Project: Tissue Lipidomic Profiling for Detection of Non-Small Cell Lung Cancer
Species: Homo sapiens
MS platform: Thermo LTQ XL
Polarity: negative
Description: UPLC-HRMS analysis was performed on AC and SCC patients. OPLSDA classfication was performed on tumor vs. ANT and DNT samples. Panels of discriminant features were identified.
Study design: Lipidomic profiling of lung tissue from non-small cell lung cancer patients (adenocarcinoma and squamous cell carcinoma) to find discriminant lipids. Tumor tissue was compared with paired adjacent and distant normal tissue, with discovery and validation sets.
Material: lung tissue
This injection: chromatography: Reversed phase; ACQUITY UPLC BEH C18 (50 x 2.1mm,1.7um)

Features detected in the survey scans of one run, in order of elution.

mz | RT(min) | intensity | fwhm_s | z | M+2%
652.5032 | 7.53 | 2.0e5 | 20 | - | -
821.5574 | 7.53 | 1.4e5 | 21 | - | -
170.0094 | 7.53 | 4.5e4 | 9 | - | -
1028.2507 | 7.54 | 1.5e5 | 20 | - | -
148.0138 | 7.54 | 5.3e4 | 13 | - | -
1025.2517 | 7.56 | 3.4e5 | 13 | 1 | 74
194.6411 | 7.56 | 1.7e5 | 23 | - | -
149.0080 | 7.56 | 1.3e5 | 25 | - | -
313.0777 | 7.56 | 1.2e5 | 16 | - | -
194.8920 | 7.56 | 8.2e4 | 15 | - | -
207.0499 | 7.56 | 6.6e4 | 13 | - | -
794.5326 | 7.58 | 5.5e5 | 15 | 1 | -
165.0394 | 7.58 | 3.0e5 | 17 | - | -
303.2323 | 7.58 | 7.4e4 | 8 | - | -
823.5472 | 7.60 | 4.6e5 | 21 | - | -
819.5177 | 7.60 | 2.7e5 | 14 | - | -
768.5324 | 7.60 | 2.1e5 | 18 | 1 | -
1029.2488 | 7.60 | 1.2e5 | 9 | - | -
119.0234 | 7.60 | 8.9e4 | 30 | - | -
133.9980 | 7.62 | 5.6e5 | 9 | - | -
899.5628 | 7.62 | 3.6e5 | 16 | 1 | 26
769.5019 | 7.62 | 2.1e5 | 26 | - | -
239.0587 | 7.62 | 1.6e5 | 14 | - | -
897.5847 | 7.62 | 1.6e5 | 20 | - | -
837.5884 | 7.62 | 9.4e4 | 7 | - | -
733.5028 | 7.62 | 7.3e4 | 6 | - | -
842.5534 | 7.64 | 5.1e5 | 13 | 1 | 34
778.4850 | 7.64 | 3.6e5 | 20 | 1 | -
846.5459 | 7.64 | 2.5e5 | 25 | 1 | -
223.0272 | 7.64 | 1.6e5 | 14 | - | -
203.1374 | 7.64 | 7.9e4 | 13 | - | -
676.5131 | 7.66 | 3.4e5 | 14 | 1 | -
778.4983 | 7.66 | 2.0e5 | 14 | 1 | -
757.5386 | 7.66 | 1.8e5 | 15 | - | -
598.4961 | 7.66 | 1.3e5 | 13 | - | -
211.0353 | 7.66 | 1.2e5 | 9 | - | -
193.8884 | 7.66 | 9.6e4 | 23 | - | -
822.5870 | 7.66 | 9.1e4 | 15 | - | -
874.5780 | 7.66 | 7.8e4 | 9 | - | -
133.0126 | 7.68 | 3.7e5 | 44 | - | -
804.5106 | 7.68 | 1.9e5 | 18 | - | -
771.5397 | 7.68 | 1.9e5 | 17 | - | -
820.5194 | 7.68 | 1.3e5 | 16 | - | -
139.0055 | 7.70 | 1.0e5 | 46 | - | -
161.9931 | 7.70 | 8.1e4 | 29 | - | -
158.9740 | 7.70 | 7.7e4 | 33 | - | -
744.5537 | 7.72 | 4.8e5 | 23 | - | -
873.5734 | 7.72 | 3.0e5 | 17 | - | -
210.0046 | 7.72 | 1.5e5 | 24 | - | -
159.0297 | 7.72 | 5.1e4 | 7 | - | -
881.6104 | 7.74 | 3.2e5 | 21 | - | -
752.5502 | 7.74 | 2.5e5 | 11 | - | -
816.5547 | 7.74 | 1.5e5 | 13 | - | -
201.1451 | 7.74 | 1.3e5 | 26 | - | -
805.5146 | 7.74 | 1.2e5 | 17 | - | -
770.5026 | 7.74 | 9.4e4 | 28 | - | -
701.5123 | 7.76 | 2.9e5 | 14 | 1 | -
702.5434 | 7.76 | 9.5e4 | 24 | - | -
233.1537 | 7.76 | 7.0e4 | 30 | - | -
852.5205 | 7.76 | 6.8e4 | 9 | - | -
132.0188 | 7.76 | 6.8e4 | 8 | - | -
173.9930 | 7.76 | 6.2e4 | 7 | - | -
745.5572 | 7.77 | 2.3e5 | 28 | - | -
775.4514 | 7.77 | 1.2e5 | 20 | - | -
728.5218 | 7.79 | 5.5e5 | 16 | 1 | 15
882.6121 | 7.79 | 1.1e5 | 21 | - | -
733.5377 | 7.79 | 8.2e4 | 12 | - | -
201.3960 | 7.79 | 7.0e4 | 22 | - | -
768.5476 | 7.81 | 2.4e5 | 18 | - | -
875.5642 | 7.81 | 1.2e5 | 21 | - | -
822.5623 | 7.81 | 8.6e4 | 7 | - | -
764.5497 | 7.83 | 1.2e5 | 22 | - | -
188.0200 | 7.83 | 6.8e4 | 123 | - | -
101.5089 | 7.83 | 6.0e4 | 14 | - | -
101.5104 | 7.83 | 5.7e4 | 14 | - | -
880.6052 | 7.85 | 5.3e5 | 28 | - | -
774.9426 | 7.85 | 1.5e5 | 17 | - | -
796.5472 | 7.87 | 3.6e5 | 14 | - | -
847.5706 | 7.87 | 1.5e5 | 21 | - | -
804.4753 | 7.87 | 1.3e5 | 15 | - | -
600.5012 | 7.87 | 9.0e4 | 20 | - | -
652.5030 | 7.87 | 8.5e4 | 13 | - | -
733.5040 | 7.87 | 6.0e4 | 12 | - | -
139.0133 | 7.87 | 4.9e4 | 8 | - | -
827.6266 | 7.89 | 4.6e5 | 18 | 1 | -
187.9405 | 7.89 | 9.2e4 | 5 | - | -
660.5563 | 7.89 | 7.8e4 | 18 | - | -
242.1751 | 7.89 | 6.7e4 | 16 | - | -
185.0805 | 7.89 | 5.3e4 | 6 | - | -
843.5584 | 7.91 | 1.0e5 | 10 | - | -
719.4858 | 7.91 | 8.5e4 | 28 | - | -
598.4957 | 7.91 | 8.5e4 | 16 | - | -
785.5171 | 7.91 | 5.0e4 | 9 | - | -
890.5743 | 7.93 | 8.9e4 | 9 | - | -
848.5728 | 7.93 | 8.8e4 | 15 | - | -
165.0180 | 7.93 | 3.8e4 | 18 | - | -
745.4990 | 7.95 | 2.6e5 | 35 | - | -
803.6186 | 7.95 | 1.3e5 | 22 | - | -
132.0187 | 7.95 | 9.4e4 | 10 | - | -
147.0014 | 7.95 | 8.2e4 | 25 | - | -
207.0496 | 7.95 | 5.9e4 | 9 | - | -
581.5248 | 7.97 | 4.3e5 | 15 | - | -
804.6387 | 7.97 | 1.1e5 | 6 | - | -
816.5402 | 7.97 | 8.7e4 | 5 | - | -
838.5940 | 7.99 | 5.7e5 | 23 | 1 | -
929.5947 | 7.99 | 9.0e4 | 20 | - | -
184.0250 | 7.99 | 5.0e4 | 10 | - | -
265.1472 | 7.99 | 4.1e4 | 10 | - | -
122.0343 | 7.99 | 3.9e4 | 15 | - | -
649.5124 | 8.00 | 2.5e5 | 17 | - | -
858.6118 | 8.00 | 1.8e5 | 25 | 1 | -
854.6526 | 8.00 | 1.6e5 | 8 | 1 | -
775.9448 | 8.00 | 6.0e4 | 7 | - | -
111.0071 | 8.00 | 4.7e4 | 15 | - | -
145.0854 | 8.00 | 4.2e4 | 12 | - | -
132.8663 | 8.02 | 1.1e5 | 39 | - | -
582.5282 | 8.02 | 1.0e5 | 29 | - | -
271.2271 | 8.02 | 7.0e4 | 20 | - | -
817.5439 | 8.02 | 5.1e4 | 14 | - | -
131.0697 | 8.02 | 4.7e4 | 14 | - | -
826.5967 | 8.04 | 8.4e4 | 17 | - | -
249.9773 | 8.04 | 6.9e4 | 24 | - | -
698.9089 | 8.04 | 6.6e4 | 15 | - | -
115.9190 | 8.04 | 5.9e4 | 38 | - | -
169.0855 | 8.04 | 5.6e4 | 8 | - | -
162.9810 | 8.04 | 3.3e4 | 25 | - | -
188.9929 | 8.04 | 3.1e4 | 9 | - | -
812.5788 | 8.06 | 1.7e5 | 24 | 1 | -
771.5726 | 8.06 | 1.6e5 | 23 | - | -
151.0134 | 8.06 | 8.5e4 | 98 | - | -
225.0605 | 8.06 | 7.3e4 | 46 | - | -
853.5785 | 8.06 | 6.6e4 | 32 | - | -
831.5263 | 8.06 | 6.3e4 | 17 | - | -
132.0285 | 8.06 | 4.2e4 | 10 | - | -
928.5909 | 8.08 | 1.2e5 | 23 | - | -
864.6103 | 8.08 | 9.9e4 | 14 | - | -
822.5635 | 8.08 | 8.5e4 | 18 | - | -
126.0010 | 8.08 | 7.9e4 | 46 | - | -
115.0020 | 8.08 | 5.1e4 | 24 | - | -
825.5639 | 8.10 | 2.6e5 | 16 | - | -
119.0234 | 8.10 | 1.0e5 | 37 | - | -
701.5305 | 8.10 | 1.0e5 | 17 | - | -
874.6172 | 8.10 | 9.9e4 | 10 | - | -
734.4977 | 8.10 | 6.7e4 | 25 | - | -
671.4647 | 8.10 | 6.6e4 | 29 | - | -
879.5914 | 8.10 | 6.0e4 | 30 | - | -
143.0698 | 8.10 | 5.0e4 | 13 | - | -
804.6529 | 8.12 | 8.6e4 | 9 | - | -
207.8999 | 8.12 | 5.5e4 | 18 | - | -
171.1013 | 8.12 | 3.8e4 | 16 | - | -
898.5778 | 8.14 | 2.4e5 | 21 | 1 | -
820.5599 | 8.14 | 1.2e5 | 18 | 1 | -
770.5701 | 8.16 | 3.1e5 | 16 | - | -
727.5288 | 8.16 | 1.5e5 | 21 | - | -
109.0026 | 8.16 | 3.6e4 | 14 | - | -
207.6491 | 8.18 | 9.2e4 | 22 | - | -
135.0184 | 8.18 | 5.5e4 | 25 | - | -
195.0496 | 8.18 | 5.4e4 | 12 | - | -
294.1783 | 8.18 | 4.9e4 | 13 | - | -
134.0343 | 8.18 | 4.2e4 | 10 | - | -
149.9752 | 8.18 | 3.7e4 | 13 | - | -
652.5121 | 8.20 | 4.2e5 | 13 | 1 | 13
163.0022 | 8.20 | 4.3e4 | 16 | - | -
157.0854 | 8.20 | 3.0e4 | 13 | - | -
144.0187 | 8.22 | 8.5e4 | 16 | - | -
265.1472 | 8.22 | 4.7e4 | 10 | - | -
215.8927 | 8.22 | 3.4e4 | 15 | - | -
758.5328 | 8.24 | 1.4e5 | 15 | - | -
176.0087 | 8.24 | 1.1e5 | 88 | - | -
169.9982 | 8.24 | 8.5e4 | 15 | - | -
865.6130 | 8.24 | 7.0e4 | 25 | - | -
843.5571 | 8.24 | 5.8e4 | 17 | 1 | -
660.5565 | 8.24 | 5.6e4 | 15 | - | -
145.0140 | 8.24 | 3.4e4 | 12 | - | -
180.0034 | 8.24 | 3.3e4 | 10 | - | -
574.4958 | 8.25 | 1.1e5 | 23 | - | -
798.5672 | 8.25 | 9.3e4 | 13 | - | -
281.2476 | 8.25 | 3.8e4 | 6 | - | -
910.5500 | 8.25 | 3.7e4 | 10 | - | -
135.9694 | 8.25 | 3.3e4 | 9 | - | -
830.5233 | 8.27 | 8.8e4 | 16 | - | -
772.5928 | 8.27 | 6.6e4 | 15 | - | -
157.0493 | 8.27 | 4.1e4 | 17 | - | -
126.0180 | 8.27 | 3.9e4 | 13 | - | -
151.0385 | 8.27 | 3.0e4 | 14 | - | -
136.0023 | 8.27 | 2.9e4 | 9 | - | -
177.0180 | 8.27 | 2.8e4 | 12 | - | -
690.5069 | 8.29 | 3.0e5 | 21 | - | -
231.9990 | 8.29 | 5.6e4 | 13 | - | -
173.0082 | 8.29 | 5.3e4 | 35 | - | -
171.0651 | 8.29 | 5.2e4 | 17 | - | -
163.0243 | 8.29 | 4.4e4 | 20 | - | -
158.0346 | 8.29 | 4.0e4 | 28 | - | -
127.9722 | 8.29 | 3.9e4 | 14 | - | -
180.9720 | 8.29 | 3.5e4 | 6 | - | -
863.4781 | 8.31 | 7.5e4 | 16 | - | -
795.5151 | 8.31 | 7.0e4 | 33 | - | -
601.5147 | 8.31 | 6.9e4 | 15 | - | -
134.8635 | 8.31 | 6.6e4 | 38 | - | -
158.0807 | 8.31 | 5.3e4 | 32 | - | -
209.0093 | 8.31 | 4.7e4 | 15 | - | -
213.9882 | 8.31 | 3.7e4 | 18 | - | -
121.0027 | 8.33 | 5.3e5 | 64 | - | -
129.0541 | 8.33 | 7.4e4 | 72 | - | -
148.0137 | 8.33 | 6.9e4 | 96 | - | -
909.5490 | 8.33 | 6.2e4 | 16 | - | -
109.9979 | 8.33 | 5.8e4 | 22 | - | -
204.9557 | 8.33 | 5.0e4 | 17 | - | -
297.2428 | 8.33 | 4.4e4 | 10 | - | -
163.0386 | 8.33 | 3.5e4 | 9 | - | -
747.5669 | 8.35 | 1.2e5 | 81 | - | -
809.5684 | 8.35 | 6.3e4 | 24 | - | -
215.0198 | 8.35 | 6.0e4 | 23 | - | -
755.5414 | 8.35 | 5.8e4 | 14 | - | -
698.9090 | 8.35 | 5.5e4 | 9 | - | -
113.0228 | 8.35 | 5.4e4 | 22 | - | -
912.5994 | 8.35 | 4.1e4 | 9 | - | -
240.0152 | 8.35 | 3.5e4 | 10 | - | -
126.9034 | 8.35 | 3.2e4 | 7 | - | -
841.6138 | 8.37 | 2.7e5 | 18 | - | -
691.5104 | 8.37 | 1.5e5 | 23 | - | -
121.9979 | 8.37 | 8.9e4 | 22 | - | -
150.9899 | 8.37 | 4.9e4 | 17 | - | -
194.0195 | 8.37 | 3.5e4 | 12 | - | -
150.0011 | 8.37 | 3.1e4 | 9 | - | -
112.0023 | 8.37 | 3.0e4 | 12 | - | -
136.9977 | 8.39 | 2.1e5 | 73 | - | -
759.5170 | 8.39 | 1.3e5 | 33 | - | -
459.3262 | 8.39 | 5.1e4 | 8 | - | -
125.0228 | 8.39 | 4.2e4 | 7 | - | -
173.9931 | 8.41 | 7.1e4 | 33 | - | -
857.5175 | 8.41 | 7.0e4 | 21 | - | -
223.1328 | 8.41 | 4.6e4 | 13 | - | -
137.0340 | 8.41 | 4.5e4 | 9 | - | -
886.5988 | 8.41 | 4.3e4 | 14 | - | -
142.0493 | 8.41 | 3.1e4 | 9 | - | -
840.6102 | 8.43 | 4.4e5 | 23 | - | -
686.5117 | 8.43 | 1.2e5 | 24 | - | -
177.0040 | 8.43 | 8.1e4 | 44 | - | -
169.0856 | 8.43 | 7.3e4 | 21 | - | -
842.6189 | 8.43 | 7.3e4 | 13 | - | -
163.0135 | 8.43 | 5.4e4 | 21 | - | -
166.0143 | 8.43 | 4.7e4 | 12 | - | -
187.0247 | 8.43 | 4.5e4 | 22 | - | -
234.0145 | 8.43 | 4.5e4 | 27 | - | -
141.0191 | 8.45 | 8.1e4 | 66 | - | -
860.5930 | 8.45 | 6.1e4 | 21 | - | -
159.0015 | 8.45 | 5.8e4 | 23 | - | -
904.5919 | 8.45 | 5.3e4 | 18 | - | -
175.0246 | 8.45 | 5.0e4 | 14 | - | -
692.5128 | 8.45 | 4.9e4 | 12 | - | -
144.0439 | 8.45 | 4.8e4 | 33 | - | -
131.0336 | 8.45 | 4.5e4 | 25 | - | -
218.0097 | 8.47 | 6.6e4 | 12 | - | -
163.0021 | 8.47 | 3.1e4 | 8 | - | -
866.6257 | 8.49 | 2.2e5 | 17 | 1 | -
777.6103 | 8.49 | 1.8e5 | 23 | - | -
180.0301 | 8.49 | 9.5e4 | 31 | - | -
184.0140 | 8.49 | 5.7e4 | 30 | - | -
248.9725 | 8.49 | 4.6e4 | 37 | - | -
201.1119 | 8.49 | 3.4e4 | 10 | - | -
187.9405 | 8.50 | 4.1e5 | 7 | - | -
249.9772 | 8.50 | 1.6e5 | 6 | - | -
191.6359 | 8.50 | 7.8e4 | 24 | - | -
367.2630 | 8.50 | 6.7e4 | 17 | - | -
227.0200 | 8.50 | 5.3e4 | 47 | - | -
222.0145 | 8.52 | 1.3e5 | 109 | - | -
775.4541 | 8.52 | 7.4e4 | 14 | - | -
242.1752 | 8.52 | 5.0e4 | 28 | - | -
193.8884 | 8.54 | 7.2e4 | 32 | - | -
197.0092 | 8.54 | 4.1e4 | 10 | - | -
596.5251 | 8.56 | 3.0e5 | 14 | - | -
158.0808 | 8.56 | 5.8e4 | 6 | - | -
789.4856 | 8.58 | 1.2e5 | 12 | - | -
151.9973 | 8.58 | 9.8e4 | 30 | - | -
786.5643 | 8.58 | 7.0e4 | 17 | - | -
281.2479 | 8.58 | 6.7e4 | 40 | - | -
775.4741 | 8.60 | 1.4e5 | 39 | - | -
208.0252 | 8.60 | 7.3e4 | 47 | - | -
766.6113 | 8.62 | 1.4e5 | 23 | - | -
788.4264 | 8.62 | 1.1e5 | 40 | - | -
597.5277 | 8.62 | 1.0e5 | 30 | - | -
854.6429 | 8.62 | 1.0e5 | 22 | - | -
294.1784 | 8.62 | 6.5e4 | 16 | - | -
171.0649 | 8.62 | 4.9e4 | 8 | - | -
880.6045 | 8.64 | 2.4e5 | 24 | - | -
201.0042 | 8.64 | 1.2e5 | 49 | - | -
727.5456 | 8.64 | 8.9e4 | 16 | - | -
176.9928 | 8.64 | 8.4e4 | 76 | - | -
788.4470 | 8.66 | 2.2e5 | 38 | 1 | -
197.3881 | 8.66 | 1.1e5 | 37 | - | -
169.9981 | 8.66 | 8.1e4 | 15 | - | -
133.9980 | 8.68 | 3.9e5 | 13 | - | -
904.5137 | 8.68 | 9.9e4 | 35 | - | -
875.4733 | 8.68 | 8.9e4 | 17 | - | -
227.0199 | 8.68 | 6.2e4 | 9 | - | -
881.6104 | 8.70 | 1.4e5 | 22 | - | -
802.6128 | 8.70 | 6.3e4 | 15 | - | -
144.0440 | 8.70 | 4.9e4 | 14 | - | -
700.5206 | 8.72 | 4.9e4 | 13 | - | -
204.9991 | 8.72 | 4.7e4 | 13 | - | -
801.5636 | 8.74 | 4.9e5 | 40 | - | -
701.5103 | 8.74 | 1.6e5 | 23 | - | -
188.0088 | 8.74 | 1.1e5 | 9 | - | -
209.0094 | 8.74 | 4.9e4 | 17 | - | -
201.9881 | 8.75 | 6.1e4 | 85 | - | -
784.9569 | 8.77 | 9.6e4 | 36 | - | -
194.0095 | 8.77 | 5.5e4 | 61 | - | -
242.1751 | 8.79 | 7.0e4 | 15 | - | -
111.0071 | 8.79 | 6.9e4 | 73 | - | -
857.5185 | 8.79 | 6.8e4 | 30 | - | -
157.0491 | 8.79 | 4.7e4 | 10 | - | -
788.6210 | 8.81 | 4.8e5 | 37 | - | -
197.1374 | 8.81 | 2.3e5 | 37 | - | -
789.6108 | 8.81 | 1.6e5 | 18 | - | -
182.0176 | 8.81 | 7.0e4 | 66 | - | -
735.5173 | 8.81 | 6.4e4 | 48 | - | -
158.0345 | 8.81 | 4.4e4 | 9 | - | -
283.2636 | 8.83 | 9.6e4 | 18 | - | -
572.4800 | 8.83 | 8.5e4 | 6 | - | -
622.5407 | 8.83 | 8.0e4 | 16 | - | -
872.5696 | 8.83 | 7.6e4 | 29 | - | -
764.5246 | 8.83 | 6.2e4 | 8 | - | -
271.2272 | 8.83 | 6.2e4 | 86 | - | -
833.5183 | 8.83 | 4.7e4 | 8 | - | -
738.5066 | 8.85 | 5.7e4 | 34 | - | -
248.9725 | 8.85 | 4.7e4 | 50 | - | -
816.5665 | 8.87 | 5.2e5 | 52 | - | -
841.6434 | 8.87 | 2.0e5 | 13 | 1 | -
690.5072 | 8.87 | 8.1e4 | 6 | - | -
187.6371 | 8.87 | 5.3e4 | 22 | - | -
228.0151 | 8.87 | 5.0e4 | 26 | - | -
712.5268 | 8.89 | 4.4e5 | 17 | 1 | 15
750.4729 | 8.89 | 8.9e4 | 15 | - | -
750.6137 | 8.89 | 8.0e4 | 8 | - | -
206.0195 | 8.89 | 5.0e4 | 36 | - | -
899.6012 | 8.91 | 1.9e5 | 19 | - | -
859.5331 | 8.91 | 6.8e4 | 62 | - | -
758.5329 | 8.93 | 6.3e4 | 16 | - | -
185.6358 | 8.93 | 5.7e4 | 16 | - | -
187.0247 | 8.93 | 4.5e4 | 35 | - | -
912.5984 | 8.95 | 1.9e5 | 17 | - | -
827.6257 | 8.95 | 4.7e4 | 13 | - | -
900.6051 | 8.97 | 1.1e5 | 13 | - | -
883.5322 | 8.97 | 8.3e4 | 73 | - | -
862.5849 | 8.97 | 7.4e4 | 9 | - | -
789.4505 | 8.97 | 6.9e4 | 20 | - | -
825.5652 | 8.97 | 5.0e4 | 7 | - | -
793.6088 | 8.99 | 1.0e5 | 17 | - | -
666.0578 | 8.99 | 6.1e4 | 42 | - | -
255.2321 | 8.99 | 3.4e4 | 9 | - | -
803.5624 | 9.00 | 5.6e5 | 41 | - | -
786.5643 | 9.00 | 5.4e4 | 16 | - | -
873.5801 | 9.00 | 5.0e4 | 37 | - | -
821.5975 | 9.00 | 4.7e4 | 9 | - | -
143.0698 | 9.00 | 3.7e4 | 23 | - | -
873.6687 | 9.02 | 2.7e5 | 23 | 1 | 20
866.6275 | 9.02 | 1.7e5 | 16 | - | -
815.5979 | 9.02 | 1.6e5 | 36 | - | -
730.5730 | 9.02 | 6.5e4 | 22 | - | -
152.0086 | 9.02 | 4.8e4 | 8 | - | -
650.4973 | 9.02 | 4.2e4 | 15 | - | -
599.4984 | 9.02 | 3.9e4 | 10 | - | -
207.0034 | 9.02 | 3.2e4 | 9 | - | -
230.0197 | 9.02 | 2.8e4 | 7 | - | -
231.9306 | 9.04 | 5.1e5 | 29 | - | -
817.5695 | 9.04 | 1.1e5 | 51 | - | -
184.0138 | 9.06 | 4.8e4 | 19 | - | -
231.0149 | 9.06 | 3.8e4 | 7 | - | -
131.0333 | 9.08 | 8.4e4 | 19 | - | -
207.0498 | 9.08 | 5.3e4 | 118 | - | -
163.0021 | 9.08 | 3.9e4 | 13 | - | -
101.0227 | 9.08 | 3.9e4 | 28 | - | -
133.9980 | 9.10 | 5.3e5 | 16 | - | -
136.0136 | 9.10 | 1.2e5 | 10 | - | -
789.4846 | 9.10 | 1.1e5 | 20 | - | -
173.9931 | 9.10 | 1.0e5 | 49 | - | -
871.5690 | 9.10 | 8.1e4 | 40 | - | -
240.0154 | 9.10 | 3.7e4 | 7 | - | -
860.5376 | 9.10 | 3.6e4 | 19 | - | -
775.4549 | 9.10 | 3.3e4 | 10 | - | -
149.9752 | 9.10 | 3.3e4 | 7 | - | -
158.0345 | 9.10 | 3.2e4 | 14 | - | -
911.5640 | 9.12 | 1.1e5 | 14 | - | -
303.2323 | 9.12 | 6.9e4 | 42 | - | -
213.9883 | 9.12 | 5.2e4 | 42 | - | -
849.5482 | 9.12 | 4.8e4 | 28 | - | -
135.9694 | 9.12 | 4.1e4 | 34 | - | -
165.0394 | 9.12 | 4.0e4 | 9 | - | -
136.9977 | 9.14 | 2.3e5 | 13 | - | -
698.9098 | 9.14 | 6.7e4 | 26 | - | -
204.9991 | 9.14 | 4.2e4 | 30 | - | -
179.0083 | 9.16 | 1.0e5 | 13 | - | -
173.0082 | 9.16 | 5.3e4 | 28 | - | -
175.0247 | 9.16 | 5.1e4 | 8 | - | -
181.0704 | 9.16 | 4.6e4 | 49 | - | -
130.0494 | 9.16 | 4.5e4 | 14 | - | -
127.0133 | 9.16 | 4.3e4 | 17 | - | -
109.9980 | 9.16 | 4.2e4 | 8 | - | -
283.1908 | 9.16 | 3.9e4 | 8 | - | -
